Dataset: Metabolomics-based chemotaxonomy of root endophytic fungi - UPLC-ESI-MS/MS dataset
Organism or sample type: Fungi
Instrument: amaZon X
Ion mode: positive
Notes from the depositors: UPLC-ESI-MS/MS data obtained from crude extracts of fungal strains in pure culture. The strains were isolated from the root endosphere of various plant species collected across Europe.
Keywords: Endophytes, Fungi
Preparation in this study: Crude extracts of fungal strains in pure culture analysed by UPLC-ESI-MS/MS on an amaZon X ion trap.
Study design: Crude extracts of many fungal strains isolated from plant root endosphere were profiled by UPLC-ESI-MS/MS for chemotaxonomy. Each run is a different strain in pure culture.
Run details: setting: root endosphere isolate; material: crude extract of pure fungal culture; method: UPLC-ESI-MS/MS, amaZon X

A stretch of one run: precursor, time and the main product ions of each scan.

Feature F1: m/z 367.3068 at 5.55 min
peak_list <- data.frame(moz = c(120.953, 146.999, 158.988, 161.038, 163.005, 170.942, 174.995, 175.966, 177.045, 187.004, 190.965, 191.963, 203.036, 276.941, 289.915, 293.078, 303.046, 304.059, 312.994, 321.023, 322.022, 331.013, 331.981, 339.045, 348.053, 348.985, 349.692, 350.024),
  rel_int = c(4, 3, 9, 5, 2, 3, 18, 2, 9, 3, 13, 10, 2, 4, 5, 2, 28, 7, 3, 11, 4, 100, 23, 3, 7, 58, 2, 17))

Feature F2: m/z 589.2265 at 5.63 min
peak_list <- data.frame(moz = c(190.986, 319.038, 347.022, 348.023, 349.078, 362.982, 364.025, 365.028, 463.085, 508.055, 516.064, 517.010, 518.010, 525.045, 534.990, 535.986, 536.987, 543.032, 551.938, 552.991, 553.993, 555.009, 569.058, 569.978, 570.982, 571.996, 572.969),
  rel_int = c(2, 5, 61, 18, 3, 13, 6, 3, 3, 3, 2, 3, 2, 7, 85, 36, 5, 4, 3, 35, 14, 2, 3, 4, 100, 24, 3))

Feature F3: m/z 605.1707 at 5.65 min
peak_list <- data.frame(moz = c(239.015, 331.065, 334.998, 335.982, 345.052, 362.989, 363.988, 365.030, 378.973, 380.997, 458.114, 463.080, 541.015, 551.041, 551.970, 559.083, 560.107, 562.123, 567.992, 568.975, 570.012, 570.973, 573.039, 574.110, 586.067, 587.005, 587.990, 588.943),
  rel_int = c(3, 4, 7, 7, 5, 100, 24, 4, 6, 5, 5, 4, 3, 17, 7, 6, 3, 4, 6, 27, 14, 12, 4, 4, 26, 51, 22, 12))

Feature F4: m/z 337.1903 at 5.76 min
peak_list <- data.frame(moz = c(147.024, 160.051, 161.114, 173.137, 175.016, 176.016, 194.147, 216.013, 231.092, 241.084, 259.018, 260.061, 275.100, 277.022, 289.126, 291.044, 293.112, 300.182, 301.056, 303.053, 305.154, 308.991, 317.080, 318.036, 319.060, 319.898, 320.101, 325.991),
  rel_int = c(9, 4, 4, 3, 39, 10, 3, 3, 3, 3, 57, 8, 3, 17, 7, 7, 3, 4, 9, 3, 4, 4, 37, 22, 100, 5, 12, 3))

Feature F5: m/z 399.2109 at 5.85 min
peak_list <- data.frame(moz = c(147.005, 159.032, 163.067, 175.006, 176.035, 179.018, 190.965, 191.987, 206.989, 225.018, 293.006, 293.988, 310.919, 320.967, 335.012, 337.042, 353.066, 362.999, 364.040, 365.002, 380.078, 381.009, 382.000),
  rel_int = c(17, 4, 2, 67, 11, 11, 10, 4, 20, 2, 16, 3, 2, 4, 8, 2, 5, 17, 6, 3, 5, 100, 21))

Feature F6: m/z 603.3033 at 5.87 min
peak_list <- data.frame(moz = c(332.985, 349.006, 350.071, 362.981, 363.923, 377.035, 377.994, 378.992, 523.157, 524.983, 534.933, 535.990, 536.962, 538.900, 543.024, 548.992, 552.963, 553.981, 554.941, 556.985, 566.979, 567.973, 569.028, 584.073, 585.004, 586.014, 586.959, 593.709),
  rel_int = c(4, 7, 5, 10, 4, 17, 6, 6, 4, 4, 55, 26, 3, 3, 5, 5, 17, 6, 3, 7, 53, 25, 6, 10, 100, 28, 24, 3))

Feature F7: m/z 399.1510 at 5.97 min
peak_list <- data.frame(moz = c(146.943, 175.018, 178.911, 190.961, 191.966, 205.033, 207.074, 273.094, 293.048, 321.030, 335.901, 337.008, 351.081, 353.080, 354.111, 361.031, 362.001, 362.962, 365.053, 366.009, 368.081, 369.084, 379.082, 380.030, 381.040, 382.011, 383.069, 387.020),
  rel_int = c(9, 55, 9, 8, 6, 11, 16, 10, 19, 7, 6, 6, 7, 12, 11, 17, 8, 9, 7, 10, 8, 11, 42, 27, 100, 13, 9, 6))

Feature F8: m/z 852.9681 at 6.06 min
peak_list <- data.frame(moz = c(380.380, 398.329, 399.314, 560.330, 706.419, 707.363, 708.440),
  rel_int = c(4, 26, 10, 2, 100, 52, 11))

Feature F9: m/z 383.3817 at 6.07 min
peak_list <- data.frame(moz = c(120.987, 147.152, 163.016, 174.990, 190.986, 191.956, 202.993, 204.006, 274.991, 277.021, 291.015, 293.026, 305.025, 318.996, 319.990, 320.972, 329.127, 330.979, 335.002, 337.009, 338.005, 346.000, 346.978, 347.900, 349.004, 363.984, 365.018, 366.035),
  rel_int = c(5, 7, 12, 38, 38, 4, 23, 5, 3, 10, 6, 3, 4, 100, 23, 3, 4, 6, 10, 22, 4, 5, 89, 21, 9, 8, 29, 11))

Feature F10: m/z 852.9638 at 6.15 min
peak_list <- data.frame(moz = c(380.367, 398.343, 399.295, 560.436, 561.329, 706.430, 707.388, 708.406),
  rel_int = c(3, 23, 7, 3, 3, 100, 52, 12))

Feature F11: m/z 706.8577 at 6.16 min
peak_list <- data.frame(moz = c(366.280, 380.303, 398.303, 399.321, 400.317, 560.337, 561.336, 562.310),
  rel_int = c(4, 9, 45, 12, 2, 100, 38, 8))

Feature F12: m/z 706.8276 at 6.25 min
peak_list <- data.frame(moz = c(380.322, 398.339, 399.310, 400.351, 560.326, 561.339, 562.325, 688.091),
  rel_int = c(7, 47, 11, 3, 100, 37, 7, 2))

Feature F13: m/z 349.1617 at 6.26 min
peak_list <- data.frame(moz = c(159.026, 160.030, 175.030, 175.951, 186.995, 187.963, 203.008, 278.965, 303.009, 304.086, 321.049, 331.006, 331.972),
  rel_int = c(5, 2, 20, 3, 26, 4, 6, 3, 12, 4, 12, 100, 26))

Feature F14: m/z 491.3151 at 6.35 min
peak_list <- data.frame(moz = c(215.004, 255.044, 280.975, 283.031, 284.023, 285.054, 286.056, 298.991, 299.983, 371.009, 389.013, 415.034, 437.017, 438.026, 445.034, 446.011, 446.991, 455.000, 455.999, 473.028, 474.010, 475.074),
  rel_int = c(8, 5, 4, 100, 27, 25, 5, 65, 12, 4, 6, 5, 12, 3, 17, 5, 2, 27, 8, 71, 15, 3))

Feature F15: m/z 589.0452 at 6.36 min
peak_list <- data.frame(moz = c(307.050, 335.003, 335.951, 347.002, 351.000, 353.077, 363.002, 363.984, 365.030, 377.013, 378.958, 381.002, 398.986, 534.949, 536.020, 552.078, 552.981, 554.000, 554.948, 570.990, 572.017),
  rel_int = c(3, 7, 3, 4, 2, 2, 100, 22, 7, 2, 2, 7, 7, 9, 4, 2, 31, 8, 3, 23, 8))

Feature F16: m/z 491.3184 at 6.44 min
peak_list <- data.frame(moz = c(137.017, 215.021, 255.042, 280.985, 283.015, 284.038, 285.055, 286.052, 299.005, 300.021, 307.052, 325.058, 337.095, 371.002, 389.026, 389.969, 436.995, 438.057, 445.048, 446.076, 455.013, 455.989, 462.188, 463.177, 472.014, 473.020, 474.026, 475.054),
  rel_int = c(3, 7, 4, 6, 100, 31, 22, 5, 60, 9, 3, 17, 4, 3, 4, 3, 7, 3, 20, 5, 29, 6, 15, 4, 7, 74, 23, 5))

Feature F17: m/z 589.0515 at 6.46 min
peak_list <- data.frame(moz = c(189.005, 207.040, 334.998, 336.016, 344.912, 347.058, 350.987, 353.033, 361.071, 363.002, 364.036, 381.017, 399.040, 524.964, 534.974, 536.048, 543.002, 550.978, 551.897, 552.959, 554.004, 554.939, 569.089, 570.068, 571.004, 571.995, 573.108),
  rel_int = c(3, 2, 9, 3, 2, 3, 4, 3, 2, 100, 18, 6, 6, 3, 8, 3, 4, 2, 3, 28, 12, 3, 5, 14, 47, 14, 3))

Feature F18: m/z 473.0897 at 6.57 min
peak_list <- data.frame(moz = c(185.018, 265.113, 283.010, 285.081, 299.058, 307.107, 310.018, 311.056, 332.991, 409.057, 424.008, 425.025, 426.075, 427.078, 429.094, 435.112, 437.212, 438.139, 441.017, 442.058, 443.029, 444.118, 445.125, 453.071, 454.119, 455.115, 456.140, 457.018),
  rel_int = c(41, 10, 19, 8, 12, 8, 11, 11, 8, 9, 7, 14, 8, 9, 10, 10, 17, 11, 19, 100, 44, 12, 8, 55, 28, 69, 22, 22))

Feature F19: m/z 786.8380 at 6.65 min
peak_list <- data.frame(moz = c(404.997, 405.979, 592.945, 593.442, 593.922),
  rel_int = c(100, 15, 11, 6, 2))

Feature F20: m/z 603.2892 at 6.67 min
peak_list <- data.frame(moz = c(318.998, 347.013, 348.037, 349.027, 362.913, 364.970, 366.025, 383.052, 398.319, 455.136, 481.053, 535.004, 536.019, 539.000, 542.930, 552.961, 553.918, 566.164, 567.011, 567.982, 569.010, 570.992, 571.953, 583.004, 584.101, 584.968, 585.983, 587.022),
  rel_int = c(10, 100, 19, 3, 3, 14, 4, 2, 3, 3, 2, 10, 4, 2, 3, 13, 4, 3, 16, 5, 5, 31, 6, 2, 7, 59, 13, 6))

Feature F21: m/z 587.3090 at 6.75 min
peak_list <- data.frame(moz = c(306.981, 334.954, 345.018, 346.044, 362.999, 363.977, 364.973, 506.970, 522.960, 551.002, 552.004, 553.004, 568.970, 569.967),
  rel_int = c(5, 9, 5, 2, 100, 25, 4, 3, 2, 30, 8, 3, 29, 7))

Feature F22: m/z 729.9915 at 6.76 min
peak_list <- data.frame(moz = c(284.051, 303.150, 349.013, 349.988, 427.997, 455.990, 470.048, 471.083, 489.069, 516.008, 523.107, 591.981, 615.985, 633.979, 634.952, 639.956, 645.969, 657.998, 658.970, 675.929, 676.084, 676.985, 693.973, 694.937, 709.970, 711.032, 711.989, 713.075),
  rel_int = c(12, 10, 14, 10, 14, 11, 17, 9, 9, 8, 9, 10, 12, 100, 38, 7, 21, 17, 9, 18, 7, 10, 81, 16, 10, 26, 41, 13))

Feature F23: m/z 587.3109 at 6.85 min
peak_list <- data.frame(moz = c(307.042, 334.985, 345.004, 362.989, 363.993, 365.026, 381.021, 506.994, 522.965, 532.964, 540.977, 550.959, 551.976, 568.960, 569.984, 570.950),
  rel_int = c(2, 8, 3, 100, 24, 3, 3, 3, 3, 2, 4, 25, 8, 37, 12, 2))

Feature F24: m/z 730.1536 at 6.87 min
peak_list <- data.frame(moz = c(350.105, 368.091, 428.025, 429.115, 468.047, 488.055, 518.991, 521.040, 615.925, 634.042, 635.004, 640.051, 645.985, 658.025, 659.047, 664.017, 674.014, 675.981, 677.058, 682.040, 692.086, 693.007, 694.064, 695.009, 710.051, 711.052, 712.018, 713.000),
  rel_int = c(8, 5, 9, 8, 6, 7, 7, 8, 7, 61, 21, 6, 6, 10, 5, 7, 8, 17, 7, 10, 9, 11, 43, 15, 25, 79, 100, 38))

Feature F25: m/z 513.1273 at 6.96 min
peak_list <- data.frame(moz = c(304.993, 306.070, 306.994, 321.983, 323.014, 324.990, 387.137, 401.010, 403.092, 428.993, 436.931, 447.049, 449.843, 454.987, 456.031, 456.947, 466.052, 467.073, 469.073, 476.913, 478.093, 484.088, 493.015, 494.054, 494.998, 495.971, 496.975, 503.934),
  rel_int = c(16, 6, 5, 18, 29, 5, 5, 4, 4, 13, 4, 4, 4, 100, 20, 5, 5, 5, 6, 5, 4, 4, 8, 16, 29, 19, 12, 4))

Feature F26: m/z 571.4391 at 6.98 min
peak_list <- data.frame(moz = c(318.999, 347.024, 348.023, 349.011, 363.022, 364.074, 365.048, 508.972, 524.961, 527.054, 534.989, 535.999, 536.988, 542.006, 543.039, 552.000, 552.999, 553.987, 554.997),
  rel_int = c(6, 86, 21, 4, 14, 2, 8, 4, 3, 3, 100, 41, 18, 2, 3, 11, 90, 32, 31))

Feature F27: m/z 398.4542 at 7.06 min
peak_list <- data.frame(moz = c(128.880, 142.108, 147.065, 157.055, 174.930, 177.022, 189.030, 190.928, 205.026, 225.117, 253.128, 291.020, 293.007, 293.977, 318.986, 321.029, 327.271, 328.239, 333.020, 347.012, 347.976, 348.950, 351.054, 353.976, 364.938, 366.025, 378.999, 382.279),
  rel_int = c(12, 8, 13, 23, 13, 14, 56, 8, 97, 16, 33, 22, 25, 9, 38, 10, 37, 18, 10, 69, 20, 10, 56, 11, 100, 18, 23, 14))

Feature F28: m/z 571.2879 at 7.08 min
peak_list <- data.frame(moz = c(319.034, 346.982, 347.960, 348.993, 362.962, 525.016, 525.985, 534.996, 535.920, 537.019, 552.458, 552.958, 553.898, 554.989),
  rel_int = c(5, 100, 22, 3, 3, 7, 5, 13, 5, 2, 2, 16, 3, 2))

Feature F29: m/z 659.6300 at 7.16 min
peak_list <- data.frame(moz = c(288.036, 306.009, 354.200, 459.245, 554.212, 615.237, 616.222, 623.246, 624.279, 625.007, 640.229, 641.261, 642.227, 643.247),
  rel_int = c(3, 5, 4, 3, 6, 11, 4, 12, 4, 3, 3, 100, 34, 5))

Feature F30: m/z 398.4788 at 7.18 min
peak_list <- data.frame(moz = c(141.074, 144.178, 147.024, 150.140, 157.122, 175.033, 188.987, 190.945, 205.008, 253.123, 291.009, 292.982, 304.944, 318.995, 322.240, 328.087, 346.951, 351.061, 351.989, 353.122, 360.998, 365.001, 365.973, 379.054, 380.078, 381.137, 382.257, 396.268),
  rel_int = c(12, 14, 13, 13, 20, 19, 50, 13, 100, 12, 15, 29, 14, 44, 19, 14, 72, 72, 25, 33, 22, 57, 32, 68, 19, 22, 24, 19))

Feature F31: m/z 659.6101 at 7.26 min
peak_list <- data.frame(moz = c(288.044, 306.074, 354.196, 498.245, 554.232, 615.238, 616.239, 623.299, 624.242, 640.003, 640.308, 641.242, 642.221, 643.210),
  rel_int = c(3, 4, 2, 2, 4, 11, 4, 8, 4, 2, 3, 100, 40, 4))

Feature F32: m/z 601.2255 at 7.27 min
peak_list <- data.frame(moz = c(360.101, 363.001, 377.129, 378.082, 395.068, 522.997, 523.944, 529.043, 530.039, 538.983, 541.003, 542.042, 547.127, 550.937, 552.997, 563.930, 565.039, 566.091, 566.927, 570.977, 582.091, 582.983, 583.993, 585.003),
  rel_int = c(2, 3, 4, 3, 2, 3, 3, 7, 6, 3, 10, 4, 2, 10, 2, 3, 45, 14, 4, 3, 7, 100, 24, 23))

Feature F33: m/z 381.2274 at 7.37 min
peak_list <- data.frame(moz = c(147.034, 175.016, 175.968, 188.983, 190.958, 206.951, 265.039, 279.131, 292.003, 293.045, 301.075, 306.949, 316.990, 318.032, 318.977, 320.048, 320.945, 334.984, 345.007, 345.950, 347.002, 347.987, 349.114, 351.037, 361.052, 362.112, 362.984, 363.995),
  rel_int = c(31, 100, 11, 6, 12, 8, 4, 8, 5, 6, 4, 4, 27, 4, 8, 6, 5, 22, 38, 6, 11, 7, 7, 4, 11, 11, 82, 18))

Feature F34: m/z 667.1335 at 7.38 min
peak_list <- data.frame(moz = c(271.051, 271.979, 303.016, 304.047, 374.211, 457.048, 458.060, 459.105, 473.071, 474.099, 475.049, 476.108, 561.942, 562.883, 579.841, 580.973, 605.938, 606.890, 624.891, 629.013, 630.027, 631.098, 635.113, 647.033, 648.026, 649.038, 650.037, 665.010),
  rel_int = c(12, 2, 27, 5, 6, 100, 36, 12, 22, 8, 8, 3, 3, 3, 3, 3, 7, 4, 4, 18, 11, 13, 4, 68, 31, 28, 10, 3))

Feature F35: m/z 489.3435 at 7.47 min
peak_list <- data.frame(moz = c(254.990, 280.997, 281.935, 283.051, 284.042, 285.084, 298.927, 442.983, 453.017, 454.003, 455.014, 460.983, 462.160, 470.997, 472.052),
  rel_int = c(3, 52, 8, 26, 6, 4, 2, 11, 100, 27, 5, 3, 2, 99, 20))

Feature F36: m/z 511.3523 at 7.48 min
peak_list <- data.frame(moz = c(304.996, 306.152, 387.044, 426.987, 427.966, 451.085, 452.933, 453.985, 454.936, 465.102, 466.124, 482.986, 483.997, 484.993),
  rel_int = c(3, 3, 2, 3, 2, 2, 30, 7, 2, 3, 3, 100, 23, 4))

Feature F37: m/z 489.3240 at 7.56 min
peak_list <- data.frame(moz = c(255.099, 281.001, 282.046, 283.048, 284.063, 285.043, 387.015, 443.018, 444.107, 445.170, 453.028, 454.039, 454.998, 461.038, 471.016, 471.981, 472.991),
  rel_int = c(3, 51, 11, 27, 5, 2, 3, 6, 3, 3, 87, 27, 4, 4, 100, 22, 5))

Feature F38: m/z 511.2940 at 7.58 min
peak_list <- data.frame(moz = c(304.982, 305.968, 319.040, 354.013, 387.109, 398.094, 399.016, 416.031, 417.054, 418.006, 425.050, 426.997, 453.006, 453.958, 455.081, 463.110, 464.095, 465.066, 467.006, 473.972, 477.175, 483.016, 484.011, 485.087, 492.038, 493.059, 494.025, 495.135),
  rel_int = c(7, 3, 4, 3, 6, 7, 4, 84, 18, 3, 3, 4, 30, 10, 3, 3, 19, 9, 3, 3, 4, 100, 26, 4, 45, 16, 4, 6))

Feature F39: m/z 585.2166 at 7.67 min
peak_list <- data.frame(moz = c(351.111, 425.093, 426.111, 507.036, 525.032, 525.956, 529.105, 530.088, 531.158, 534.971, 536.060, 539.041, 547.108, 548.138, 549.073, 550.077, 550.940, 552.767, 552.974, 565.103, 566.106, 567.098, 568.094, 568.971),
  rel_int = c(2, 8, 6, 4, 16, 7, 15, 8, 3, 14, 4, 2, 16, 11, 39, 16, 5, 2, 3, 41, 25, 100, 34, 48))

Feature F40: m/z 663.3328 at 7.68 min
peak_list <- data.frame(moz = c(188.963, 216.987, 217.987, 258.985, 314.978, 386.989, 428.947, 438.016, 439.040, 440.073, 455.002, 456.008, 457.041, 458.072, 459.082, 551.244, 599.002, 601.078, 609.992, 616.902, 618.010, 626.981, 627.974, 628.984, 644.177, 645.009, 645.991, 647.035),
  rel_int = c(6, 25, 5, 13, 4, 6, 5, 4, 7, 19, 24, 13, 100, 36, 14, 5, 9, 10, 5, 5, 5, 60, 22, 10, 4, 40, 12, 21))

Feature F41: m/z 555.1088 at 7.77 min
peak_list <- data.frame(moz = c(319.023, 331.039, 334.978, 344.985, 347.008, 348.005, 349.017, 350.052, 362.991, 364.001, 518.051, 519.007, 519.967, 535.974, 536.972, 537.960),
  rel_int = c(5, 4, 6, 2, 100, 38, 26, 3, 39, 10, 3, 59, 15, 13, 10, 5))

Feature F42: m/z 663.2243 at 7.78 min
peak_list <- data.frame(moz = c(217.000, 287.006, 294.055, 370.984, 374.257, 415.050, 438.010, 439.079, 440.087, 455.011, 456.030, 457.053, 458.068, 459.096, 473.028, 495.316, 496.262, 551.316, 607.397, 619.037, 626.997, 628.017, 629.005, 643.175, 643.979, 645.002, 646.057, 647.008),
  rel_int = c(20, 9, 9, 9, 11, 10, 10, 11, 13, 30, 15, 100, 27, 14, 10, 12, 13, 23, 22, 10, 61, 17, 25, 21, 25, 83, 63, 58))

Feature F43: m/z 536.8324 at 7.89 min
peak_list <- data.frame(moz = c(301.000, 318.992, 329.016, 330.013, 331.046, 346.038, 346.996, 348.012, 349.001, 360.969, 362.977, 373.050, 378.965, 458.214, 461.079, 470.936, 488.976, 489.989, 491.068, 499.991, 506.981, 507.980, 509.045, 516.990, 518.007, 518.988, 520.002, 520.886),
  rel_int = c(6, 3, 6, 5, 4, 4, 57, 14, 8, 4, 9, 4, 7, 3, 4, 4, 17, 8, 9, 3, 13, 4, 4, 26, 16, 100, 27, 3))

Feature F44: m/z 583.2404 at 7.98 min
peak_list <- data.frame(moz = c(523.001, 529.089, 530.069, 546.179, 547.087, 548.057, 549.061, 564.090, 565.071, 566.049, 567.059),
  rel_int = c(2, 8, 5, 2, 34, 10, 3, 5, 100, 29, 6))

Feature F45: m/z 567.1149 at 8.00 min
peak_list <- data.frame(moz = c(273.029, 277.040, 513.103, 531.102, 532.095, 547.137, 548.083, 549.085, 550.050),
  rel_int = c(2, 3, 3, 16, 7, 4, 4, 100, 24))

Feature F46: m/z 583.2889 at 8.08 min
peak_list <- data.frame(moz = c(441.116, 442.145, 511.144, 529.119, 530.124, 547.106, 548.086, 549.080, 563.097, 565.070, 566.045, 567.044),
  rel_int = c(4, 2, 6, 37, 18, 85, 30, 4, 4, 100, 28, 4))

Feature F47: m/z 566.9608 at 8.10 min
peak_list <- data.frame(moz = c(441.050, 442.042, 485.133, 501.171, 504.056, 511.046, 513.069, 529.102, 530.104, 531.112, 532.121, 547.092, 548.077, 549.062, 550.087),
  rel_int = c(5, 3, 2, 3, 2, 5, 3, 52, 20, 12, 4, 100, 39, 79, 23))

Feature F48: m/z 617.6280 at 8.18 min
peak_list <- data.frame(moz = c(175.048, 176.173, 199.014, 209.178, 264.287, 274.085, 292.194, 310.205, 311.177, 313.102, 338.143, 339.151, 356.254, 379.222, 397.223, 407.193, 408.285, 415.305, 425.244, 426.286, 443.235, 444.267, 494.250, 512.250, 513.230, 599.276),
  rel_int = c(8, 4, 5, 4, 4, 3, 6, 14, 7, 2, 53, 11, 5, 3, 2, 5, 2, 3, 61, 17, 100, 10, 2, 7, 5, 13))

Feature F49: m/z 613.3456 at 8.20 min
peak_list <- data.frame(moz = c(388.975, 404.965, 407.025, 549.062, 552.003, 553.016, 560.539, 567.064, 568.007, 568.885, 569.146, 578.998, 579.939, 585.059, 593.970, 595.012, 595.999, 597.029, 604.001),
  rel_int = c(3, 4, 3, 2, 9, 3, 2, 21, 11, 3, 2, 3, 3, 4, 4, 100, 38, 15, 3))

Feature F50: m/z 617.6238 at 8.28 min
peak_list <- data.frame(moz = c(175.058, 199.048, 209.178, 217.069, 264.223, 290.044, 292.242, 310.291, 311.171, 338.208, 339.179, 356.248, 379.227, 407.252, 415.218, 425.243, 426.267, 443.249, 444.215, 445.220, 512.261, 513.239, 581.042, 587.984, 589.000, 597.963, 599.212, 600.190),
  rel_int = c(10, 5, 3, 8, 4, 3, 7, 27, 5, 49, 11, 5, 5, 9, 4, 49, 11, 100, 30, 5, 19, 5, 8, 3, 3, 8, 41, 11))

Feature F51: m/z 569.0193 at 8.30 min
peak_list <- data.frame(moz = c(361.031, 362.061, 362.997, 364.006, 378.993, 391.001, 523.045, 531.117, 540.974, 549.154, 550.136, 550.993, 551.956, 552.973),
  rel_int = c(3, 2, 12, 2, 3, 3, 4, 3, 4, 20, 11, 100, 39, 3))
